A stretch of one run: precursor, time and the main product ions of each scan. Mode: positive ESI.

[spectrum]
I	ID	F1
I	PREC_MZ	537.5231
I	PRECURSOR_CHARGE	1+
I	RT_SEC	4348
Mass      int
-------------------
99.0592   16
111.0771  3
113.0420  9
123.1152  16
137.1194  7
141.1417  21
151.1254  4
155.1883  15
165.1840  6
169.1648  26
183.1713  12
211.1979  7
239.2202  11
257.2569  9
263.2758  45
280.0883  5
281.3420  100
297.2712  45
298.2609  2
309.2206  7
475.7035  2
477.8338  3
479.5237  2
481.6545  2
501.5703  4
519.4786  7
520.3072  6

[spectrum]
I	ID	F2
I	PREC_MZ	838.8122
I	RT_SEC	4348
Mass      int
-------------------
524.6729  2
537.6340  23
538.6836  19
539.5500  28
550.7152  5
551.6397  22
552.5576  2
563.6604  14
564.6160  51
565.6000  100
566.7586  10
567.7189  6
578.8969  5
579.7199  13
591.6862  2
592.6307  3
593.6868  12
710.8185  2
780.0833  4
819.5099  4
820.8367  20
821.8505  55

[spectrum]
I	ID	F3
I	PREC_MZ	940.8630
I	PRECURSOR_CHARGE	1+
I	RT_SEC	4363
Mass      int
-------------------
98.0201   79
100.9332  68
117.9918  72
152.1558  79
209.1311  67
253.3128  76
299.2903  69
392.9070  66
414.2328  75
487.8515  78
560.6364  71
655.5638  78
657.5747  100
732.0035  75
855.4317  76

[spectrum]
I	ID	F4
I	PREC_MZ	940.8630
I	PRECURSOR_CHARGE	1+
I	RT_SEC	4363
Mass      int
-------------------
563.6259  4
591.6816  38
593.7515  12
594.7201  31
595.7020  27
613.6852  4
626.6027  3
627.6426  3
638.7281  3
639.6805  5
641.7031  13
653.6625  7
654.7162  5
655.6633  8
667.7250  5
681.7010  4
682.7418  2
683.7006  5
923.0333  7
923.9572  100

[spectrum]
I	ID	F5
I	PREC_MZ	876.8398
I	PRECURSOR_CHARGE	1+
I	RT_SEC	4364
Mass      int
-------------------
549.6525  2
563.6479  2
575.6351  6
577.6134  100
579.6337  3
591.7107  3
603.6610  45
605.6606  6
859.9149  16

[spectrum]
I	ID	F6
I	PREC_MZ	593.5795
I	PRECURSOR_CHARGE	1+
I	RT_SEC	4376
Mass      int
-------------------
113.0922  24
127.0561  20
135.0799  26
137.0750  14
141.0249  33
149.0730  21
151.0919  16
155.0332  20
165.0544  13
169.0086  33
177.1192  13
183.1172  32
197.1754  19
225.1534  18
253.2284  30
254.1973  20
266.1755  16
281.2289  25
289.3176  32
290.2296  35
291.3383  51
292.3300  19
307.2820  52
308.2508  58
309.2434  100
310.2749  61
311.3496  19
318.3034  19
319.3050  16
323.3066  22
324.2713  32
325.3261  31
335.3218  28
336.3069  37
337.3739  29
364.4245  14

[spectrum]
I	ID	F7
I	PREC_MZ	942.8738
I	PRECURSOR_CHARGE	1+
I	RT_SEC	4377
Mass      int
-------------------
593.7461  10
594.7133  29
595.6986  27
612.6741  2
613.7513  2
620.8488  2
621.7032  3
640.6779  6
641.6755  8
643.7696  5
654.7530  3
655.7565  3
668.7154  3
669.7312  6
924.1111  4
925.9119  100

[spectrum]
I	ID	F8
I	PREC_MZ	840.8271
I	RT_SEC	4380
Mass      int
-------------------
356.3884  14
389.8270  13
472.3929  9
528.6555  9
538.7834  12
551.7998  13
552.7839  21
553.7925  18
557.5919  9
559.7668  14
561.4982  18
565.6318  15
566.6567  80
567.6342  85
585.4835  20
594.7606  8
604.4377  11
629.7290  16
655.7264  12
658.8031  11
685.4404  8
714.6621  12
739.5379  10
752.8927  10
763.7390  14
780.7682  11
781.8414  32
782.7722  18
783.8278  13
793.5455  9
794.8541  13
800.1937  12
821.8613  14
822.8709  77
823.7366  100
824.5906  11

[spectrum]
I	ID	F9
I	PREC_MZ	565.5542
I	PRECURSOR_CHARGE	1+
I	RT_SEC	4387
Mass      int
-------------------
112.9664  14
123.1127  7
125.0899  5
126.9950  27
135.0678  10
137.0778  10
141.1047  30
151.0340  10
155.1201  35
165.1937  14
169.1443  54
179.1379  8
183.1931  42
197.0901  29
207.2150  8
211.2371  24
225.1835  15
239.2463  32
253.1651  51
257.3155  8
263.2866  32
264.2283  8
281.2092  62
282.2556  9
291.3014  60
297.3115  60
309.3671  100
325.3604  11
337.3137  5
357.4080  8
449.3476  5
467.5488  5
506.4782  5
529.8408  5
547.5346  24
548.6813  20

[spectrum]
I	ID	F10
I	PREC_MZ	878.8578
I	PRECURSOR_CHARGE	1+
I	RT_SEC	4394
Mass      int
-------------------
551.6115  9
577.6329  100
578.6230  10
579.6378  89
604.8608  5
605.6553  83
606.5045  2
607.7034  3
633.6216  3
861.0460  3
861.9695  16

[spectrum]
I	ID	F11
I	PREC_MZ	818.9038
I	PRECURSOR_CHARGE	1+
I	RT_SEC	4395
Mass      int
-------------------
184.0734  1
268.3001  2
282.3159  1
294.3154  1
296.3314  4
297.3346  1
324.3628  1
352.3942  2
492.5508  1
506.5659  12
507.5690  4
510.5619  1
520.5824  1
534.5975  10
535.6008  3
538.5920  1
548.6133  2
562.6285  29
563.6321  9
566.6234  3
567.6260  1
576.6438  1
590.6597  12
591.6633  4
594.6548  1
800.8959  16
801.8990  8
818.9057  100

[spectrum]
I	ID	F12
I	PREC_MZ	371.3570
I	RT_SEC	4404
Mass      int
-------------------
95.0855   1
109.1009  1
116.9679  6
118.9830  1
135.1175  1
136.1202  2
147.1162  1
148.1199  2
159.0146  2
161.0308  1
162.1366  1
192.8984  1
195.0359  46
216.1822  1
234.2291  1
244.2143  1
245.2159  1
252.9556  1
260.2456  1
261.2474  1
268.9499  3
310.9967  4
329.0068  4
353.0417  2
371.3583  100

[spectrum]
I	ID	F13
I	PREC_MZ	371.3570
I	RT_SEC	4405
Mass      int
-------------------
136.0630  24
137.1475  15
147.0852  23
148.1468  24
149.1405  15
161.0987  22
162.2069  33
176.1167  26
177.1865  18
190.1276  25
195.1017  15
203.2366  14
204.1619  35
205.2534  23
206.2494  19
216.2097  17
217.2458  15
220.2275  19
233.2635  16
234.1885  25
235.2792  28
241.2946  19
244.2087  44
245.2654  59
248.2589  15
258.2715  24
259.2926  70
261.2747  34
287.2361  14
289.3012  36
314.1767  26
315.3415  15
329.0962  71
353.3024  63
354.3713  27
355.1102  100

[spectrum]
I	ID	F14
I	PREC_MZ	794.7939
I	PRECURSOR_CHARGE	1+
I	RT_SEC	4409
Mass      int
-------------------
184.0718  2
297.2864  14
311.3260  10
325.3224  48
339.3522  16
353.3985  65
367.3925  15
381.4053  46
395.4372  16
409.4454  38
423.4822  41
437.5363  23
451.5246  61
465.5246  24
479.5534  100
493.5835  27
507.5668  75
521.5751  20
523.6273  2
535.6237  29
549.5681  5
563.7482  2
653.7336  2
777.1548  4
777.9515  2

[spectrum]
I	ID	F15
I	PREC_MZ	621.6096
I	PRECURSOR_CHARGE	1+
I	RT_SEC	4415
Mass      int
-------------------
113.0464  12
137.0379  15
141.0254  16
149.0748  13
151.1102  13
155.1596  17
169.0889  19
183.1292  20
197.0583  27
211.1569  19
225.1895  17
233.2509  12
239.2371  14
253.2122  11
281.2988  29
282.2983  16
297.3434  15
309.2839  25
310.3045  12
320.3726  14
336.3463  14
337.3963  35
345.3455  36
346.3481  43
347.3454  27
363.3689  56
364.3560  100
365.4124  41
373.3848  18
374.3999  26
375.4107  14
391.4703  16
392.4378  57
393.4807  15
603.5664  20
604.4963  12

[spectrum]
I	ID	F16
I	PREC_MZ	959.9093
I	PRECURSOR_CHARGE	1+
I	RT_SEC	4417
Mass      int
-------------------
562.6695  4
575.6099  6
576.5990  4
578.6711  5
602.7127  8
603.6487  23
604.6586  24
605.6615  6
606.7353  6
619.7334  6
631.6590  16
632.6243  23
634.8213  4
643.7034  7
657.6414  8
658.7108  18
659.7192  44
660.6924  100
662.7079  9
671.5496  6
674.7930  12
675.5487  4
685.8547  6
686.7141  14
836.1387  5
900.0847  5
901.9003  7
905.9402  4
924.0728  4
925.0479  7
925.8784  6
940.0811  3
941.0853  16
942.1122  41
943.0238  78
950.3627  6

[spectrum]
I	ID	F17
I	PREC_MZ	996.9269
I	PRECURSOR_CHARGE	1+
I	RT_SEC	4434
Mass      int
-------------------
294.2175  3
479.6766  2
493.7632  2
527.4753  3
555.5415  3
569.7407  2
571.5166  3
611.6902  8
621.6716  5
624.5977  3
627.7136  4
628.7307  4
629.7007  6
647.7394  20
649.7563  22
650.8370  27
651.8405  16
653.5510  5
664.9938  3
667.7715  2
675.6958  8
695.7643  3
697.7254  3
709.6804  3
723.7982  5
739.8209  6
745.6864  5
801.7426  3
912.0358  2
937.0593  2
939.1400  8
953.7283  3
955.7537  2
979.0887  25
980.0303  100

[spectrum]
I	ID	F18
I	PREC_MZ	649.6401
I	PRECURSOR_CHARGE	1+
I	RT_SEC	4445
Mass      int
-------------------
141.1003  5
149.1097  5
155.1685  7
163.0984  6
165.1525  6
166.0729  5
169.1895  7
179.1860  5
183.2296  5
184.1940  4
191.2068  7
193.2325  4
197.1389  5
239.2772  12
247.2909  4
253.3204  4
261.2892  7
262.2845  4
265.2600  4
281.2119  8
297.3647  11
308.3558  5
309.3203  6
324.3774  8
348.3810  6
374.4411  43
391.4609  37
392.4702  100
593.4855  11
631.7269  18
632.8087  7

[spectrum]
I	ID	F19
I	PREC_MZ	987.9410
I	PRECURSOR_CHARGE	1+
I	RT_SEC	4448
Mass      int
-------------------
310.1390  4
327.1129  4
564.7089  5
575.7919  6
577.7764  4
603.6731  32
604.7044  30
630.7083  5
631.8260  5
646.0580  4
647.3194  5
660.8572  4
664.4406  3
676.7919  4
686.6848  8
687.8369  14
688.7242  100
689.5148  7
693.3226  5
693.9575  4
713.9064  11
714.8248  20
715.7581  6
786.6363  5
863.7441  4
874.1749  6
875.3453  10
916.1265  9
928.0870  5
942.6025  4
952.0864  8
953.1091  13
958.5200  4
970.0189  28
971.0991  32
979.8528  12

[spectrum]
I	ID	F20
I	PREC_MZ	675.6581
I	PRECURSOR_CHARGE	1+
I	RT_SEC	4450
Mass      int
-------------------
149.0720  11
165.1410  5
169.0889  9
179.1925  6
197.1256  4
205.1869  6
221.2696  5
239.2948  5
247.2680  7
248.1798  6
249.2344  5
253.3061  8
261.2491  7
265.2465  7
267.3059  6
281.2657  5
289.1836  6
290.3253  5
291.2890  7
307.2514  100
321.3587  9
325.3264  6
335.3414  7
337.3085  8
349.3709  5
365.4290  5
375.3756  14
391.3961  79
392.4558  46
393.4621  38
401.4617  15
615.5957  7
617.4455  8
639.7589  13
657.5734  59
658.6139  17

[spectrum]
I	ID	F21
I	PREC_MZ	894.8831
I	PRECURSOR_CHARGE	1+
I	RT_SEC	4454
Mass      int
-------------------
132.9910  23
153.0610  20
159.9852  24
179.8178  20
184.0735  100
226.8781  22
344.1481  24
369.2257  24
374.2719  29
440.4404  23
572.2251  27
671.2452  30
694.0941  24
838.7198  25

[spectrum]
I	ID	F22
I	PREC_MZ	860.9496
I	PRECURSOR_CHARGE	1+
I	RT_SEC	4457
Mass      int
-------------------
106.0155  3
122.0289  3
123.9993  2
125.0004  5
184.0731  100
185.0768  24
186.0774  5
317.7279  3
367.0907  3
414.4478  3
468.6959  3
486.2058  2
555.4102  3
770.7371  3
813.9497  3
860.9562  38

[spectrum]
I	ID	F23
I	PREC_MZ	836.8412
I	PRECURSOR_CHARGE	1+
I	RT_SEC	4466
Mass      int
-------------------
184.1562  5
247.2552  3
311.3353  14
339.4009  58
423.4797  78
451.5268  79
456.4449  5
479.6578  74
493.6768  26
507.6600  100
508.3597  5
521.6570  12
523.5557  6
535.6192  74
537.6700  30
549.6658  19
551.6350  24
563.6573  59
565.0181  4
565.7896  40
577.6837  23
605.7366  6
630.7618  3
647.6896  3
653.5852  7
673.3541  5
682.8979  4
742.4711  10
776.8759  7
777.8223  14
778.7973  8
779.6992  5
801.9636  7
818.7617  20
819.7198  17
820.6725  5

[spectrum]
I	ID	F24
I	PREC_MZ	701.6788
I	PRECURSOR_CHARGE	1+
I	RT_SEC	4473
Mass      int
-------------------
149.1124  4
151.1672  5
163.1345  4
165.1540  4
179.1092  7
191.1617  5
193.1363  3
205.2517  5
207.2289  6
209.1951  3
219.2385  7
223.2305  3
233.2041  10
235.2795  3
247.2509  10
249.3028  3
261.3206  9
265.2542  6
275.3287  7
307.3306  9
317.3449  11
345.4238  6
351.3879  4
363.3987  11
373.4207  53
377.4398  3
391.4450  100
401.4933  49
419.4781  81
538.6442  3
641.6237  4
643.5268  3
656.7183  3
665.7977  3
683.6786  20
684.7713  6

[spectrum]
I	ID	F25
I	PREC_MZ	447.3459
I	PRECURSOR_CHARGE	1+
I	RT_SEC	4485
Mass      int
-------------------
85.0464   22
99.0448   17
141.0170  80
148.9341  7
289.0749  100
307.1533  35
429.3993  4

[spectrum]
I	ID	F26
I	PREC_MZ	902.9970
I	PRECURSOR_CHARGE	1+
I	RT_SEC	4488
Mass      int
-------------------
590.7197  30
591.7062  15
603.6676  32
646.8060  21
647.8176  9
665.9780  5
843.6801  6
885.0123  76
886.0258  100

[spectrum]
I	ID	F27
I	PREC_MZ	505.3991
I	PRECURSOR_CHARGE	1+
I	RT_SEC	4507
Mass      int
-------------------
207.2524  3
221.2111  4
243.0713  2
249.2481  6
261.2657  2
263.2879  6
275.2598  2
287.3573  3
291.3504  3
295.1365  2
301.2008  6
311.3790  4
315.1810  2
324.0203  3
342.8086  3
359.2645  3
373.0268  2
383.4197  5
388.3882  3
403.3217  4
405.3441  3
421.4827  4
429.3856  3
430.9823  5
431.6784  8
445.3067  18
446.2836  3
447.3647  14
449.7090  4
463.2781  9
469.5114  12
470.4659  3
487.5024  100
488.4816  24
489.5193  6
497.3427  20

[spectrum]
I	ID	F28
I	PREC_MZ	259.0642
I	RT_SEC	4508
Mass      int
-------------------
93.0963   3
108.9865  11
113.9325  7
125.8757  4
133.0485  8
152.9892  3
157.0610  29
162.9525  11
187.0396  30
195.1590  10
199.1478  6
201.2030  12
202.1222  13
203.2196  10
214.2468  5
217.1576  19
223.1689  9
224.2394  6
231.0988  4
241.1170  100
242.2381  46

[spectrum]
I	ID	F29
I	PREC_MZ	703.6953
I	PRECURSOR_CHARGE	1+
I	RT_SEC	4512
Mass      int
-------------------
127.0903  5
165.1154  6
169.0859  8
184.0721  80
191.1411  9
205.2161  8
251.2375  5
253.2891  10
261.2584  6
267.2104  6
289.2800  6
293.2417  10
325.3943  5
337.3703  8
339.3439  19
340.3643  11
349.3216  9
364.2269  100
365.3347  84
375.4536  21
391.4463  59
393.3468  11
401.4642  27
419.4859  38
547.2900  6
585.6096  7
605.6531  6
615.5523  8
642.7318  7
643.6083  6
659.7128  7
661.7505  8
668.0090  7
685.5396  82
686.6307  32
694.7675  7

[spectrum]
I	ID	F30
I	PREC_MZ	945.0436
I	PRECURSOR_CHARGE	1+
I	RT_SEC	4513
Mass      int
-------------------
225.0357  3
239.2876  3
633.6057  3
643.8682  4
645.7732  3
654.7126  2
671.8423  2
782.7969  7
783.7594  3
823.2289  2
880.9415  3
885.0095  3
885.8313  3
900.6467  3
926.8814  25
928.0668  100
929.0109  4
936.4108  5

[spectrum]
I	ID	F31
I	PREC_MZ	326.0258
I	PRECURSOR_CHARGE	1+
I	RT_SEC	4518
Mass      int
-------------------
87.0340   3
97.0149   14
100.0326  5
120.9521  3
122.0867  3
125.0918  3
128.0529  4
139.0510  16
151.0065  9
165.1079  4
169.1440  7
172.1394  6
183.0055  19
187.1308  4
187.8693  4
216.1332  9
223.2488  5
235.1210  6
246.2441  4
247.2621  3
249.2510  7
250.1039  7
251.1827  20
252.2164  6
254.1821  3
263.2488  4
265.0460  6
266.1161  77
267.1829  40
268.2069  11
282.3211  6
290.2812  18
298.3488  10
307.2112  27
308.2771  100
309.3265  56

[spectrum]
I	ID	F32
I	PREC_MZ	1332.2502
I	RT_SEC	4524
Mass      int
-------------------
281.1698  14
383.2842  9
387.4393  11
400.4924  9
407.4006  9
503.5074  12
508.7133  12
509.7307  16
543.6081  11
616.8961  12
666.9687  16
667.8843  9
669.7610  11
692.8613  9
712.3112  14
714.9210  15
723.7737  13
741.9258  9
764.1932  9
768.9500  11
806.9481  13
824.3648  16
839.0145  9
858.8553  11
871.7632  9
898.0033  10
928.9413  10
1061.0291 14
1272.6348 10
1273.4014 14
1288.2263 9
1303.4542 11
1313.7776 17
1314.9985 100
1315.6344 10
1316.4004 9

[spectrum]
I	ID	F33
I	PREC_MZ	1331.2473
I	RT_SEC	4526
Mass      int
-------------------
271.1817  5
273.1952  7
353.4238  6
409.3219  5
491.5142  10
545.5205  5
571.5948  10
630.7412  5
664.7213  14
681.8725  5
684.0862  5
687.8166  5
694.8497  6
722.7408  8
739.9349  7
749.8779  12
789.8993  5
845.8719  5
891.8466  6
942.0104  5
958.1957  5
996.1143  6
1061.8546 6
1108.8458 5
1122.0830 6
1196.5181 6
1232.3583 7
1242.3525 5
1243.9135 5
1270.3503 5
1272.2212 5
1273.2952 6
1292.2598 8
1312.8077 11
1313.4468 7
1314.2878 100

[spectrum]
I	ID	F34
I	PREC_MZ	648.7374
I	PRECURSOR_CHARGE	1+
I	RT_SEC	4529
Mass      int
-------------------
631.7546  100

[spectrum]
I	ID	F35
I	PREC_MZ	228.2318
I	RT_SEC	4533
Mass      int
-------------------
91.0605   4
100.0998  5
109.1349  6
112.0922  3
115.1362  3
123.0683  4
128.1392  50
147.1245  3
152.1420  4
166.0100  3
168.1551  33
169.0244  16
170.0634  22
180.2116  3
182.1616  10
184.1723  4
186.1674  12
193.1345  15
200.1810  2
210.1797  100
211.2551  41

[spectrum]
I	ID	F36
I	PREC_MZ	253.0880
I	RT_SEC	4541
Mass      int
-------------------
59.0315   10
111.1029  4
123.0580  2
125.1270  5
137.1259  4
138.1192  6
150.9680  3
169.1182  11
169.8899  2
185.1242  3
192.9693  76
194.9732  28
196.2200  7
197.1831  2
207.2545  12
209.2031  2
211.0490  100
212.1348  3
225.2225  4
235.1687  57
236.1478  15

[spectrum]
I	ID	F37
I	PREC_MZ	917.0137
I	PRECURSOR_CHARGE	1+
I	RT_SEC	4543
Mass      int
-------------------
265.1827  7
275.1695  5
289.1562  5
361.8506  9
508.1808  6
544.3204  9
604.7189  6
615.5895  11
617.7420  9
643.6325  11
646.3975  7
660.5243  6
679.4742  6
689.4128  5
706.3278  7
729.5292  7
747.6655  8
755.8658  13
762.7859  7
776.4961  14
783.8220  9
805.2769  11
828.1304  5
830.5143  9
832.6939  11
840.6131  8
856.6088  21
857.6929  30
858.9055  23
859.8961  15
881.3505  10
882.2658  12
886.2782  10
899.1284  76
900.1999  100
907.6284  14

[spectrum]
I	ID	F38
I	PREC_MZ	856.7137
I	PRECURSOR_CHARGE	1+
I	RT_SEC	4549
Mass      int
-------------------
184.0607  100
457.8067  2
478.4263  2
508.2792  2
534.8038  2
573.7203  2
592.5969  2
600.6675  6
673.5154  2
715.8551  4
769.2369  2
770.4609  3
783.0206  2
794.8544  3
796.7811  10
797.7123  4
798.7647  5
811.0693  4
812.3888  2
838.3991  9
839.1651  15
840.0747  4

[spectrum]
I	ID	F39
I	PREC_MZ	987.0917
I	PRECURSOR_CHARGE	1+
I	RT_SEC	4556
Mass      int
-------------------
279.3182  16
426.4175  5
477.5179  9
603.6948  19
633.7996  9
656.9349  5
686.8109  7
687.7521  39
713.8752  5
719.5011  7
732.4349  6
776.6732  15
779.8997  4
784.1321  7
816.9493  4
824.9109  7
843.1295  7
850.8658  6
857.4276  5
866.9677  4
869.9883  22
893.2985  5
895.8740  9
918.7106  7
926.8027  15
928.0103  17
928.8727  6
934.1291  7
941.0159  7
948.9161  13
951.0511  25
952.1180  19
963.1301  4
969.0450  61
970.1498  100
970.8113  6

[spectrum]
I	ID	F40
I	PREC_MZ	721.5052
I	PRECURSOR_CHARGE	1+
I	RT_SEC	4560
Mass      int
-------------------
184.0001  15
314.3915  2
356.4185  100
357.4140  65
483.5872  3
575.6195  3
580.8254  3
594.7296  3
597.5312  3
661.7956  7
663.7507  2
671.2271  2
702.8622  6
703.5940  8
704.6354  5

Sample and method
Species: Homo sapiens
Mass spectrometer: LTQ Orbitrap Velos
Treatment: MERS-CoV expressing RFP infection
Time: 12 hours
Method: lipidomics, positive mode
Material: Calu-3 2B4 cells
Title: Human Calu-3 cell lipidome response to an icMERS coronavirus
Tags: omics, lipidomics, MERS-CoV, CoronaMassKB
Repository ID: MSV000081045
